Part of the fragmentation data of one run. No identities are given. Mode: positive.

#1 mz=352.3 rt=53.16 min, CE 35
335.3 100
317.3 6

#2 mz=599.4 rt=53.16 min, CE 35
581.4 100
507.4 91
221.1 30
563.5 17
580.7 14
489.3 12
391.3 11
377.2 10
365.4 8
419.2 8
209.2 7
233.2 7
441.4 6
203.2 6
275.3 6
207.1 6
359.3 6
431.4 6
299.3 5
364.3 5
291.3 5
443.3 5
247.2 5
373.4 5
385.2 5
493.4 5
543.3 4
281.2 4

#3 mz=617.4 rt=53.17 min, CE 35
525.4 100
599.5 51
598.8 21
221.1 20
581.5 14
524.8 13
364.2 6
225.1 6
507.4 5
391.3 5
563.4 4
233.1 4
431.4 4
413.3 4
197.2 4
377.4 4
580.8 4
287.1 4
207.2 4
299.3 3
511.4 3
459.4 3
472.1 3
223.2 3

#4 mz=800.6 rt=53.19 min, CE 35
503.3 100
647.3 59
665.3 22
747.5 8
585.6 7
664.6 6
493.3 6
309.3 4
746.8 4
623.2 3
629.5 3
603.5 3

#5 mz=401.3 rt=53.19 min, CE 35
187.2 100
383.4 34
145.2 32
343.3 31
265.3 25
221.2 25
209.3 23
173.2 22
215.3 21
278.2 19
197.3 18
223.2 16
345.3 16
157.1 16
331.3 15
133.2 15
237.2 15
171.2 14
199.2 14
211.3 13
183.2 13
261.3 12
307.3 12
159.1 12
279.3 11
277.2 11
201.1 11
317.3 11

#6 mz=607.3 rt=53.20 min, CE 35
547.3 100
579.3 98
580.3 24
548.3 23
519.3 18
589.3 6
551.2 6
520.3 5
487.3 4
561.3 3
529.3 3

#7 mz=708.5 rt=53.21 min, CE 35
663.3 100
607.3 10

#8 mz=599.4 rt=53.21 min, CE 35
581.3 100
507.3 85
221.2 25
563.5 16
391.4 11
431.3 10
373.3 6
233.2 6
365.4 6
385.1 6
299.3 6
207.2 6
441.4 5
525.3 5
209.2 5
489.6 5
377.2 5
261.4 5
493.3 5
419.4 5
355.4 5
203.2 5
413.4 5
181.2 4
281.1 4
285.3 4
347.1 4
313.3 4

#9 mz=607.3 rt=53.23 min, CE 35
547.3 100
579.3 91
548.3 37
580.3 35
519.4 19
520.3 8
589.3 6
581.4 5
551.3 5
549.3 5
487.4 5
561.3 3
575.2 3

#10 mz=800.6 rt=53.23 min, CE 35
493.4 100
503.4 56
549.3 55
647.4 37
520.9 23
783.5 22
638.5 22
331.2 21
665.3 16
743.2 14
637.6 13
639.4 10
782.5 10
463.2 10
712.7 9
664.5 9
764.6 8
745.8 8
754.9 8
762.7 8
393.5 8
650.4 7
781.7 7
585.5 6
394.3 6
741.5 6
269.2 6
430.3 6

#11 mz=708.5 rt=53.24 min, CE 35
663.2 100
607.2 11

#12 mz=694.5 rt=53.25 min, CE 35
663.3 100
607.3 4

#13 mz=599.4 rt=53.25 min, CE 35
507.4 100
581.4 99
221.2 34
563.4 18
580.8 14
391.4 10
489.5 10
373.3 9
377.3 8
385.2 8
431.2 8
277.2 8
441.5 8
281.2 7
233.2 7
365.3 7
419.5 7
493.2 6
299.2 6
203.2 6
209.2 6
181.1 6
541.4 6
387.4 6
207.0 6
289.2 6
285.3 6
237.3 6

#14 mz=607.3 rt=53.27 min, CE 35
547.3 100
579.3 99
580.3 38
548.3 36
519.3 23
520.3 7
589.3 6
549.3 5
487.3 5
581.3 4
551.3 4
561.4 4

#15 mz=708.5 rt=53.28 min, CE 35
663.3 100
607.2 10
451.2 3

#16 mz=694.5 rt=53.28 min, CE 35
663.4 100
662.7 14
607.3 6

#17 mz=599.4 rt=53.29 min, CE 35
507.3 100
581.3 98
221.2 34
563.5 19
441.3 9
391.4 9
419.3 9
377.3 9
385.2 7
233.2 7
489.4 7
431.3 7
281.1 7
415.3 7
364.3 7
312.3 6
275.1 6
273.2 6
299.3 6
387.4 6
443.5 5
223.2 5
289.3 5
389.3 5
425.3 5
259.2 5
373.3 5
209.2 5

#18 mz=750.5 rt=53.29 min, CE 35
663.3 100
607.2 24
665.3 8
587.5 7
731.3 4
732.6 3
588.7 3

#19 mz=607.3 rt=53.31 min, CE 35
547.3 100
579.3 88
548.3 33
580.3 30
519.3 20
551.3 6
520.3 6
589.2 6
581.4 5
487.2 5
549.3 4
561.3 4

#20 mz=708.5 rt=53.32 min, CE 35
663.2 100
607.3 10
451.3 4

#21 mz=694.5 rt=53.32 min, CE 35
663.3 100
607.3 5

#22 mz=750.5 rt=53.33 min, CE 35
663.3 100
607.2 20
665.4 9
587.4 7
732.3 5
731.2 4
664.3 3

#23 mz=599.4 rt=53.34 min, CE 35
507.3 100
581.3 89
221.1 32
563.5 13
391.2 10
441.3 9
385.3 8
233.3 7
209.3 7
419.2 7
377.2 6
299.3 6
365.4 6
312.4 6
425.2 6
263.3 5
525.5 5
287.2 5
203.2 5
207.2 5
247.3 5
567.2 5
489.5 5
281.2 4
431.5 4
235.2 4
541.5 4
275.3 4

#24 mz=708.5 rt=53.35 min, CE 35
663.3 100
664.3 31
607.2 10
451.2 8
497.4 4
608.3 3

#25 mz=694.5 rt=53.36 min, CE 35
663.3 100
607.3 4

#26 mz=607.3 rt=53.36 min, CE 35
547.4 100
579.3 97
580.3 28
548.3 25
519.3 21
551.3 15
589.3 6
520.4 5
487.3 5
575.2 3
561.3 3

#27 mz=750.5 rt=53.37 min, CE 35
663.2 100
607.3 17
665.4 5
731.6 5
587.5 5
666.3 5
701.4 4
732.5 3

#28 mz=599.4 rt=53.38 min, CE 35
507.5 100
581.3 97
221.2 32
563.4 15
391.4 13
441.4 9
299.3 8
506.8 8
431.5 8
281.3 8
425.3 8
209.2 7
365.4 7
247.2 7
311.2 6
427.3 6
287.3 6
541.1 6
359.3 6
525.4 6
419.4 6
263.2 6
211.2 6
373.2 6
385.3 5
251.3 5
489.3 5
203.2 5

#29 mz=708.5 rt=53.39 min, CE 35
663.3 100
664.3 21
607.3 10
451.2 8
497.4 4

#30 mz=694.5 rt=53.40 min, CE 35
663.2 100
607.3 4

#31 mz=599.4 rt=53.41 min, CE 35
507.4 100
581.4 72
221.1 27
563.4 13
391.3 11
489.2 8
580.8 8
312.2 7
373.4 7
431.3 7
299.3 7
209.3 6
377.4 5
441.4 5
385.3 5
311.2 5
425.4 5
197.3 4
327.2 4
525.4 4
181.1 4
275.3 4
359.4 4
263.2 4
415.3 4
235.1 4
341.2 4
281.2 4

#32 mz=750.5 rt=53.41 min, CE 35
663.3 100
607.3 16
731.6 10
587.5 7
665.3 5
732.6 4
687.3 4

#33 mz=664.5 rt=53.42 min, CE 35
608.3 100
607.4 29
552.3 29
551.4 14
467.4 7

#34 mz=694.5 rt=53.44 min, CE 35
663.3 100
664.3 30
607.3 4
531.4 3

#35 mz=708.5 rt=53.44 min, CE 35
663.3 100
607.2 11
451.2 4

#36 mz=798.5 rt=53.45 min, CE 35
601.3 100
762.9 47
780.4 27
519.4 27
763.6 26
583.4 22
309.3 18
503.4 18
663.1 16
502.8 14
745.4 13
619.4 12
738.5 11
542.4 11
603.8 7
618.3 7
695.2 7
734.9 7
636.4 7
475.4 7
293.4 6
637.5 6
657.1 6
338.9 6
748.8 6
712.6 6
740.7 6
710.9 5

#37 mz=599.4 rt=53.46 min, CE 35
507.3 100
581.3 100
221.1 27
563.5 20
391.4 12
425.3 9
209.2 7
441.3 6
431.5 6
299.3 6
525.2 5
365.3 5
203.2 5
377.4 5
364.4 5
401.4 5
489.3 4
493.2 4
379.0 4
273.2 4
261.2 4
375.3 4
562.9 4
251.2 4
287.4 4
233.1 4
281.3 4
393.2 4

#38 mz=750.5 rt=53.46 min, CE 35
663.3 100
607.3 21
732.4 6
704.3 5
664.5 4
701.0 3
731.6 3
714.8 3

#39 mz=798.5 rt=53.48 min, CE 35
601.4 100
519.5 27
763.2 25
663.3 21
619.5 11
501.4 9
618.8 7
309.3 7
583.5 7
585.4 6
503.5 6
745.5 6
518.9 5
367.2 5
780.4 4
781.2 4
599.8 3

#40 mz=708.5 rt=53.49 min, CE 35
663.2 100
607.2 11

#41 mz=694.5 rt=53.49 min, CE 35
663.3 100
607.4 4

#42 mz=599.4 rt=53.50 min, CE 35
581.4 100
507.4 72
221.1 24
563.3 20
391.3 11
441.3 8
506.7 6
489.3 6
545.4 6
225.3 5
425.5 5
209.2 5
373.3 5
419.3 5
493.4 5
377.3 5
233.3 5
364.4 4
247.3 4
299.4 4
211.3 4
443.3 4
237.3 4
239.3 4
235.3 4
331.3 4
261.3 4
197.3 4

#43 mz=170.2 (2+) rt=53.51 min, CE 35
252.2 100
238.3 40
59.0 38
280.3 31
58.0 26
60.0 19
253.3 17
140.6 12
266.2 9
281.3 7
114.1 6
239.4 5
210.3 4
182.3 4
226.3 3
86.1 3

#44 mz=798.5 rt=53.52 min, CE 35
601.4 100
519.3 33
763.3 24
663.5 20
619.3 14
501.3 10
583.4 9
309.3 9
585.4 9
745.2 8
367.1 7
503.4 7
780.4 6
762.6 5
645.1 4
627.3 4
662.8 4
781.3 3

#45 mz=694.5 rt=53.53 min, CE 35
663.3 100
607.3 4

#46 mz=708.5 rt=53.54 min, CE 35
663.3 100
607.3 10

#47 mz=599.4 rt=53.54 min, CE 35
581.5 100
507.4 73
563.3 20
221.3 19
580.9 18
425.3 8
391.2 8
375.2 6
327.2 5
489.4 5
441.3 5
377.4 5
299.0 5
277.3 5
431.5 5
281.2 4
323.3 4
443.4 4
541.4 4
545.5 4
419.4 4
209.3 4
373.4 4
401.5 4
413.3 4
363.2 4
317.2 4
371.3 4

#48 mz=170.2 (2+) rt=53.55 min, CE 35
252.2 100
238.2 43
59.0 38
280.3 32
58.0 26
60.1 17
140.7 12
253.3 12
266.2 9
281.3 8
114.1 6
239.2 6
210.2 5
182.1 4
282.2 3
268.4 3

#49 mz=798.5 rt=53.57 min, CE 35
601.4 100
519.3 25
763.4 24
663.3 19
585.4 17
619.2 16
501.4 11
309.2 10
583.4 10
503.3 7
780.5 6
367.2 6
762.6 6
778.9 5
745.3 4
543.5 4
681.1 4
645.3 3
761.3 3

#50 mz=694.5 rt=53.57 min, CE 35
663.3 100
607.4 4

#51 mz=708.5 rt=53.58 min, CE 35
663.3 100
607.4 10

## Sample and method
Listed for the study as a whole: Physcomitrium patens, blank sample
MS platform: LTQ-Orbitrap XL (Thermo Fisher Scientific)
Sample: tissue: gametophore; organism: Physcomitrium patens; strain: Gransden; treatment: control
Title: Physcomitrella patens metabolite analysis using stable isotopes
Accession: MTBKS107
